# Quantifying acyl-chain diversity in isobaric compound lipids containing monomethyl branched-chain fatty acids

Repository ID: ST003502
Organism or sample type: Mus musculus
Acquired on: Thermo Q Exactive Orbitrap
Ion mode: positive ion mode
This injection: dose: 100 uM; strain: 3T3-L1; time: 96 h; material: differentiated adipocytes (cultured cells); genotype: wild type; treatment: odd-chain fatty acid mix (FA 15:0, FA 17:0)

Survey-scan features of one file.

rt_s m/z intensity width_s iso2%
1148 890.575 7.8e5 8 -
1149 1461.137 1.3e6 6 40
1149 698.556 1.2e6 7 -
1149 1486.078 9.8e5 9 68
1149 873.547 8.3e5 8 -
1150 702.542 3.8e6 9 -
1150 570.546 1.3e6 5 -
1150 554.476 6.4e5 6 -
1150 245.081 6.3e5 8 -
1152 738.645 3.1e6 7 -
1152 752.557 3.0e6 8 -
1152 732.659 1.1e6 8 -
1152 563.502 9.1e5 11 -
1154 678.542 1.5e6 6 -
1154 1496.065 7.4e5 5 45
1154 1564.127 5.6e5 5 -
1154 759.479 4.4e5 6 -
1155 778.573 2.2e6 6 -
1155 728.522 2.1e6 7 12
1155 1566.144 1.8e6 6 42
1155 766.572 1.7e6 6 -
1155 792.588 1.6e6 6 -
1155 759.643 1.4e6 5 -
1155 1522.082 8.6e5 6 61
1155 1512.093 7.4e5 9 -
1155 623.503 5.5e5 4 -
1155 1590.145 4.6e5 4 -
1155 786.578 4.5e5 3 -
1155 564.505 4.0e5 10 -
1155 590.426 3.9e5 21 -
1155 1548.096 3.7e5 3 -
1156 804.550 2.1e6 8 -
1156 822.584 7.5e5 7 -
1156 684.494 5.4e5 7 -
1156 786.504 4.5e5 6 -
1156 1538.109 3.7e5 9 -
1156 714.506 1.3e6 9 -
1157 834.599 4.2e6 8 -
1157 766.597 1.5e6 6 -
1157 830.565 1.5e6 7 -
1157 1072.306 1.2e6 6 103
1157 760.527 7.3e5 5 -
1157 866.626 4.3e5 5 -
1158 751.572 7.4e5 6 -
1159 413.265 2.3e6 17 -
1159 796.525 5.2e5 11 -
1161 518.492 2.1e6 7 -
1161 601.518 1.7e6 9 -
1161 429.239 5.1e5 17 -
1161 1454.052 4.8e5 4 41
1161 327.289 4.8e5 8 -
1161 664.490 4.4e5 6 -
1162 744.493 1.4e6 7 12
1162 536.503 1.2e6 7 -
1162 627.534 8.9e5 9 -
1162 1480.067 6.8e5 6 69
1162 414.269 6.8e5 15 -
1162 774.503 4.9e5 6 -
1163 780.589 2.6e6 7 -
1163 728.558 1.3e6 9 -
1163 770.511 9.4e5 9 -
1163 638.607 6.3e5 7 -
1163 1506.083 5.5e5 6 43
1164 806.566 1.4e6 9 -
1164 1543.151 9.8e5 7 19
1164 435.321 4.1e5 17 -
1164 1470.039 3.5e5 7 -
1165 792.611 1.9e6 9 14
1165 520.508 1.3e6 6 8
1165 1448.068 8.1e5 6 37
1165 818.626 7.9e5 7 -
1165 538.519 6.2e5 6 -
1165 264.268 4.5e5 6 -
1165 812.554 3.8e5 6 -
1165 1438.022 3.5e5 5 53
1166 549.487 2.2e6 8 -
1166 712.488 1.7e6 7 -
1166 1474.084 7.0e5 7 43
1166 1380.006 6.9e5 5 39
1166 842.565 4.1e5 8 -
1167 816.589 4.0e6 7 -
1167 478.388 4.0e6 21 -
1167 464.373 3.7e6 20 6
1167 492.404 2.8e6 19 -
1167 450.357 2.3e6 19 -
1167 1406.021 1.1e6 6 39
1167 836.601 8.7e5 8 -
1167 846.600 5.3e5 7 -
1167 1498.080 5.1e5 5 79
1167 777.610 3.5e5 7 -
1168 740.556 3.5e6 7 -
1168 1430.018 8.2e5 4 -
1168 736.585 5.0e5 9 -
1168 824.576 3.5e5 6 -
1168 1432.033 9.9e5 5 28
1168 817.641 4.8e5 6 -
1168 1537.101 3.8e5 4 -
1169 660.495 3.1e6 7 10
1169 842.625 1.9e6 5 14
1169 738.503 1.5e6 9 -
1169 1456.035 1.1e6 5 59
1169 1482.048 1.1e6 4 53
1169 868.640 1.1e6 7 22
1169 762.504 9.2e5 7 -
1169 599.502 8.9e5 6 -
1169 1506.049 3.8e5 6 -
1169 422.326 3.6e5 18 -
1169 732.495 3.5e5 6 -
1170 575.503 2.0e6 8 -
1170 730.571 1.6e6 9 -
1170 603.533 1.5e6 11 -
1170 1478.115 1.3e6 6 33
1170 1436.067 1.2e6 5 37
1170 1486.083 1.1e6 6 -
1170 788.518 9.0e5 7 -
1170 625.517 8.0e5 5 -
1170 727.571 7.8e5 7 -
1170 1460.067 7.4e5 8 -
1170 668.618 5.5e5 9 -
1170 1425.132 4.4e5 5 -
1170 1410.051 4.4e5 3 -
1170 1508.063 4.1e5 5 88
1171 540.534 1.8e6 7 -
1172 792.552 3.2e6 7 -
1172 778.573 1.8e6 7 -
1172 522.596 1.4e6 6 -
1172 686.511 1.2e6 8 -
1173 837.543 4.0e5 15 -
1174 1504.130 1.3e6 9 54
1174 720.606 9.0e5 10 -
1174 1528.133 7.3e5 5 -
1174 830.567 5.0e5 5 -
1174 887.562 2.7e6 7 -
1174 1530.145 2.2e6 8 41
1174 1554.146 2.0e6 6 66
1174 1512.094 6.7e5 7 -
1174 889.569 5.9e5 6 -
1174 752.604 4.4e5 4 -
1175 904.590 2.2e6 7 18
1175 739.574 6.4e5 6 -
1175 762.543 4.8e5 5 -
1176 509.503 2.9e6 8 -
1176 1464.157 1.2e6 6 -
1177 610.623 1.3e6 8 -
1177 888.565 1.1e6 8 -
1177 1515.119 1.0e6 7 -
1177 1580.160 4.1e5 7 -
1177 570.472 3.7e5 11 -
1178 772.526 9.0e5 7 -
1178 596.609 7.0e5 9 -
1178 232.239 4.6e5 9 -
1179 1462.123 2.3e6 5 -
1179 1512.136 2.2e6 7 -
1179 568.493 4.9e5 9 -
1180 1538.152 1.4e6 7 -
1180 1488.134 1.0e6 8 -
1180 800.576 6.8e5 8 -
1180 1438.118 4.5e5 5 -
1180 1565.167 4.3e5 9 -
1180 513.536 3.8e6 6 7
1180 1542.147 3.0e6 6 75
1180 531.547 1.9e6 8 -
1180 744.545 7.7e5 8 -
1180 788.556 5.1e5 15 -
1181 1568.165 1.4e6 6 53
1181 1495.083 1.0e6 4 -
1181 610.183 9.6e5 11 -
1181 1524.099 6.2e5 5 -
1181 1558.167 3.6e5 3 -
1182 1521.103 6.8e5 5 -
1182 1564.166 4.1e5 5 -
1182 607.509 3.7e5 9 -
1183 728.522 4.2e6 9 -
1183 818.605 2.3e6 8 -
1183 770.509 1.6e6 7 -
1183 1147.327 1.5e6 5 46
1183 818.566 1.4e6 9 -
1183 524.503 1.0e6 7 -
1183 826.593 6.1e5 8 -
1184 1146.326 1.3e6 5 -
1184 814.573 4.3e5 9 -
1184 800.518 3.9e5 7 -
1185 780.613 4.1e6 7 15
1185 450.357 2.6e6 17 6
1185 506.493 1.9e6 9 7
1185 796.524 8.4e5 9 -
1185 848.768 6.8e5 16 -
1185 850.782 5.1e5 8 -
1185 429.239 3.9e5 6 -
1186 464.373 3.6e6 9 6
1186 413.266 2.9e6 6 3
1186 492.404 2.7e6 9 6
1186 702.587 1.6e6 6 -
1186 802.592 6.2e5 5 -
1186 819.569 5.6e5 9 -
1186 836.543 5.4e5 11 -
1186 422.326 3.9e5 17 -
1186 536.503 1.7e6 5 -
1186 596.488 1.6e6 7 -
1186 762.526 1.4e6 10 -
1186 875.564 1.3e6 5 -
1186 603.534 1.2e6 12 -
1186 656.524 9.5e5 6 -
1186 892.591 9.1e5 5 -
1186 812.544 7.4e5 8 -
1186 339.289 5.6e5 6 -
1186 341.304 5.2e5 6 -
1186 554.514 4.4e5 5 -
1186 461.362 3.8e5 12 -
1187 743.607 3.2e6 7 -
1187 406.252 2.7e6 10 7
1187 740.555 1.8e6 6 -
1187 806.626 1.6e6 11 -
1187 897.546 5.3e5 5 -
1187 605.315 4.6e5 4 -
1187 724.567 4.1e5 6 -
1188 678.506 2.6e6 5 10
1188 447.346 2.2e6 17 -
1188 790.571 9.7e5 6 -
1188 739.541 8.1e5 4 -
1188 576.495 5.6e5 4 -
1188 687.515 5.6e5 6 -
1188 820.581 5.6e5 8 -
1188 370.354 4.5e5 11 -
1189 711.566 3.8e6 5 10
1189 788.518 2.7e6 5 -
1189 792.553 1.8e6 6 -
1189 704.555 1.7e6 2 -
1189 625.518 1.5e6 5 -
1189 832.581 1.3e6 7 -
1189 758.511 1.2e6 4 -
1189 816.586 9.6e5 4 -
1189 838.557 6.4e5 10 -
1189 551.327 5.2e5 7 -
1189 1530.144 5.0e5 5 -
1189 844.642 4.5e5 7 -
1189 236.083 4.0e5 6 -
1189 595.509 3.6e5 4 -
1190 806.566 4.2e6 6 -
1190 550.628 2.9e6 8 13
1190 820.620 2.2e6 7 -
1190 860.614 9.0e5 6 -
1190 1496.069 5.6e5 3 -
1190 832.642 4.3e5 6 -
1190 682.561 4.3e5 7 -
1191 685.435 2.0e6 7 -
1191 694.495 1.6e6 7 -
1191 1470.050 1.0e6 5 57
1191 532.508 9.0e5 7 -
1191 784.524 6.9e5 21 -
1191 550.519 6.7e5 5 -
1191 706.495 3.3e6 6 -
1191 707.493 3.0e6 6 -
1191 804.588 2.6e6 6 -
1191 607.389 2.3e6 7 -
1191 383.140 1.9e6 7 -
1191 1325.900 1.1e6 5 64
1191 495.265 8.1e5 6 -
1191 1556.164 7.8e5 6 -
1191 1569.164 5.9e5 4 -
1191 251.046 5.5e5 4 -
1191 1477.101 3.8e5 6 -
1191 718.538 3.6e5 9 -
1192 1342.927 3.8e6 6 49
1192 778.590 3.5e6 7 -
1192 726.503 2.9e6 6 -
1192 1408.036 1.8e6 4 44
1192 712.528 1.7e6 7 -
1192 856.580 1.5e6 4 -
1192 439.203 1.3e6 6 -
1192 1434.052 1.2e6 5 48
1192 589.519 1.2e6 8 -
1192 721.508 8.5e5 7 -
1192 1440.041 6.9e5 5 -
1192 787.554 6.3e5 4 -
1192 861.618 6.1e5 5 -
1192 534.524 5.4e5 6 -
1192 788.595 4.9e5 5 -
1192 753.523 4.1e5 4 -
1192 1564.129 3.6e5 3 -
1193 714.587 3.7e6 7 12
1193 696.576 2.3e6 6 -
1193 369.351 1.8e6 10 -
1193 1458.053 1.7e6 3 -
1193 776.519 1.2e6 6 -
1193 1488.100 9.1e5 9 -
1193 822.753 8.2e5 4 -
1193 805.641 6.5e5 6 -
1193 820.738 6.2e5 13 -
1193 1538.115 5.8e5 7 73
1193 708.576 5.6e5 11 -
1193 703.574 4.7e5 14 -
1193 732.609 4.3e5 3 -
1193 791.626 3.9e5 6 -
1194 1428.042 2.6e6 4 43
1194 1454.058 1.6e6 6 42
1194 1404.037 5.4e5 3 -
1194 1378.025 5.0e5 4 -
1195 746.512 2.2e6 7 -
1195 1478.056 1.9e6 5 65
1195 613.518 1.7e6 6 -
1195 484.281 1.5e6 4 -
1195 364.260 1.4e6 6 -
1195 1424.046 9.1e5 5 -
1195 533.492 7.6e5 7 -
1195 266.284 6.9e5 8 -
1195 1534.119 6.2e5 6 -
1195 696.494 6.0e5 7 -
1195 584.511 6.0e5 6 -
1195 434.266 5.6e5 8 -
1195 534.496 4.3e5 5 -
1195 855.657 4.3e5 4 -
1195 763.543 3.7e5 3 -
1196 1474.062 1.3e6 6 55
1196 1448.045 1.3e6 5 56
1196 1398.032 8.4e5 5 58
1196 361.273 8.0e5 7 -
1196 825.648 6.8e5 5 -
1196 629.550 4.2e5 9 -
1196 1504.071 8.4e5 5 61
1196 609.523 7.7e5 7 -
1196 848.616 6.1e5 4 -
1196 851.661 5.1e5 5 -
1197 1468.130 1.7e6 4 48
1197 772.525 1.6e6 6 -
1197 1458.091 1.3e6 3 89
1197 1434.090 9.9e5 5 -
1197 771.606 8.9e5 6 -
1197 1500.079 6.1e5 8 -
1197 1519.152 4.8e5 5 -
1197 1490.113 4.0e5 8 -
1198 1484.104 2.9e6 5 46
1198 822.600 1.6e6 7 -
1198 1514.116 1.1e6 7 45
1198 735.503 5.8e5 4 -
1199 521.456 7.9e5 11 -
1199 1507.154 3.5e5 5 -
1200 1510.121 2.4e6 7 55
1200 556.492 1.4e6 7 -
1200 1536.134 9.7e5 7 -
1200 632.523 5.5e5 5 -
1200 552.571 4.0e5 4 -
1201 591.534 2.5e6 8 -
1201 1464.135 1.7e6 5 -
1201 1559.181 8.2e5 9 -
1202 311.257 2.9e6 7 -
1202 547.471 2.8e6 6 -
1202 1573.193 1.5e6 10 -
1202 1532.160 4.6e5 13 -
1202 522.459 3.6e5 8 -
1202 219.918 3.6e5 9 -
1202 1516.162 3.5e5 6 -
1203 1491.184 1.6e6 6 -
1203 1558.178 1.0e6 8 -
1203 1490.147 9.9e5 7 -
1203 1542.144 9.1e5 8 -
1203 220.698 7.2e5 9 -
1203 565.482 5.7e5 8 -
1203 844.640 4.8e5 7 -
1203 799.543 3.8e5 15 -
1204 756.590 3.1e6 12 -
1204 1503.117 7.3e5 6 -
1205 780.588 4.2e6 7 -
1205 760.472 1.6e6 8 -
1205 1540.161 4.9e5 4 -
1206 753.560 1.6e6 8 -
1206 806.603 7.6e5 13 -
1206 798.540 6.4e5 16 -
1206 743.574 3.6e5 4 -
1206 371.100 3.5e5 4 -
1207 1552.130 1.6e6 6 43
1207 1492.178 1.6e6 8 -
1207 1596.193 1.3e6 7 72
1207 1220.342 9.9e5 5 86
1207 1466.146 6.2e5 12 -
1207 1528.132 5.5e5 4 -
1207 651.533 4.7e5 6 -
1208 820.642 4.2e6 8 15
1208 1472.101 5.1e5 6 43
1209 629.549 4.2e6 7 8
1209 666.639 5.6e5 6 -
1209 783.636 9.1e5 6 -
1209 889.579 8.1e5 6 -
1209 814.533 6.9e5 6 17
1209 584.488 6.2e5 9 -
1209 906.606 5.7e5 6 -
1209 784.525 4.1e5 3 -
1209 644.522 3.7e5 5 -
1210 610.503 1.5e6 8 -
1210 832.582 1.4e6 8 -
1210 816.607 8.5e5 5 -
1210 625.623 6.0e5 6 -
1210 264.268 4.9e5 4 -
1210 734.511 4.0e5 6 -
1211 758.602 2.3e6 7 -
1211 764.573 1.4e6 6 -
1211 560.501 1.2e6 5 -
1211 754.570 6.9e5 10 -
1211 842.625 3.5e5 6 -
1212 684.202 2.0e6 8 52
